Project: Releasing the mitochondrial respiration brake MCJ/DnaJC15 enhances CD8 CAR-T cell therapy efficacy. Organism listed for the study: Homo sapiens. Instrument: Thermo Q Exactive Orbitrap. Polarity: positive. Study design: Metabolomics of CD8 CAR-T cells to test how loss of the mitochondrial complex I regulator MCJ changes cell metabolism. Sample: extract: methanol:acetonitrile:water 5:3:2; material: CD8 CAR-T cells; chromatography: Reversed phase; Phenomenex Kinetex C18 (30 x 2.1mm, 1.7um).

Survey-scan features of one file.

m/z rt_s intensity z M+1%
452.843 12 1.2e5 - -
436.879 12 9.2e4 - -
141.066 12 9.1e4 - -
146.027 12 8.6e4 - -
489.790 12 8.4e4 - -
444.056 12 8.4e4 - -
159.113 12 8.0e4 - -
267.108 12 8.0e4 - -
713.066 12 8.0e4 - -
446.053 12 7.5e4 - -
715.064 12 7.4e4 - -
430.943 12 7.3e4 - -
227.201 12 6.9e4 - -
256.890 12 6.3e4 - -
340.047 12 5.7e4 - -
219.134 12 5.4e4 - -
499.056 12 5.4e4 - -
199.169 12 5.3e4 - -
711.069 12 4.9e4 - -
132.065 12 3.8e4 - -
198.992 12 3.8e4 - -
269.982 13 2.1e5 - -
160.133 13 2.0e5 - -
468.816 13 1.5e5 - -
389.941 13 1.3e5 - -
140.068 13 1.3e5 - -
156.102 13 1.2e5 - -
414.884 13 8.0e4 - -
383.826 13 7.6e4 - -
160.060 13 7.6e4 - -
206.891 13 7.6e4 - -
172.952 13 6.8e4 - -
189.087 13 1.8e5 - -
664.116 13 1.3e5 - -
154.942 13 8.6e4 - -
245.076 13 6.5e4 - -
228.097 13 5.9e4 - -
178.086 13 5.2e4 - -
203.139 13 1.8e5 - -
219.098 13 1.7e5 - -
196.961 13 1.6e5 - -
713.313 13 1.5e5 - -
330.073 13 1.2e5 - -
238.443 13 7.2e4 - -
350.895 13 6.6e4 - -
244.118 13 6.2e4 - -
124.039 13 6.2e4 - -
436.866 13 6.1e4 - -
332.885 14 2.1e5 - -
430.862 14 1.9e5 - -
416.872 14 1.7e5 - -
128.071 14 1.7e5 - -
446.834 14 1.6e5 - -
438.854 14 1.4e5 - -
252.918 14 1.3e5 - -
239.954 14 9.6e4 - -
210.061 14 9.6e4 - -
245.149 14 9.3e4 - -
346.009 14 9.2e4 - -
96.044 14 9.1e4 - -
289.911 14 8.0e4 - -
346.862 14 6.9e4 - -
126.055 14 6.0e4 - -
336.906 14 5.7e4 - -
338.050 14 5.3e4 - -
234.908 14 5.2e4 - -
274.092 14 4.5e4 - -
186.076 14 4.4e4 - -
357.934 14 4.1e4 - -
304.915 14 3.9e4 - -
149.029 14 3.8e4 - -
294.905 14 3.7e4 - -
131.082 14 3.5e4 - -
171.076 14 2.2e5 - -
294.101 14 2.2e5 - -
477.899 14 2.0e5 - -
271.990 14 1.6e5 - -
134.060 14 1.3e5 - -
312.111 14 1.3e5 - -
138.055 14 1.1e5 - -
162.076 14 6.8e4 - -
356.865 14 4.1e4 - -
322.972 14 1.5e5 - -
420.949 14 9.3e4 - -
114.055 14 7.9e4 - -
113.034 14 7.4e4 - -
109.076 14 5.9e4 - -
172.170 14 5.4e4 - -
326.123 15 2.0e5 - -
255.097 15 2.0e5 - -
121.065 15 1.8e5 - -
247.097 15 1.3e5 - -
320.134 15 1.3e5 - -
329.145 15 1.0e5 - -
115.087 15 2.7e4 - -
318.005 15 1.9e5 - -
174.124 15 1.4e5 - -
355.959 15 1.2e5 - -
158.081 15 9.9e4 - -
109.065 15 3.8e4 - -
